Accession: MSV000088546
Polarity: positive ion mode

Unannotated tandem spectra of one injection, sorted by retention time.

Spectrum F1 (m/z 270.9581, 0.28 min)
(62.9822 3)
(80.9481 100)
(82.9451 30)
(90.9768 10)
(96.9219 23)
(98.9190 3)
(104.9925 100)
(116.9925 19)
(135.0032 50)
(158.9966 3)
(165.0137 17)
(203.0532 19)
(212.9998 16)
(214.0067 72)
(215.0101 2)
(225.0346 9)
(234.9816 24)

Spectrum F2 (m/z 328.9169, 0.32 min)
(80.9480 100)
(82.9451 19)
(135.0032 46)
(162.0139 3)
(162.0503 10)
(194.0227 5)
(203.0529 5)
(212.9998 21)
(214.0057 3)
(234.9816 41)
(270.9581 3)
(292.9406 4)

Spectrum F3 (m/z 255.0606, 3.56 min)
(95.0857 17)
(97.0650 11)
(105.8916 7)
(121.1016 8)
(133.0862 8)
(137.0966 10)
(167.0858 14)
(179.1070 18)
(232.9287 11)
(255.0605 100)

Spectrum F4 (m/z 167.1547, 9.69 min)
(84.9599 100)
(102.9704 18)
(120.9811 6)
(125.9868 4)
(128.0196 2)
(143.9971 6)
(146.0302 3)
(167.1546 16)
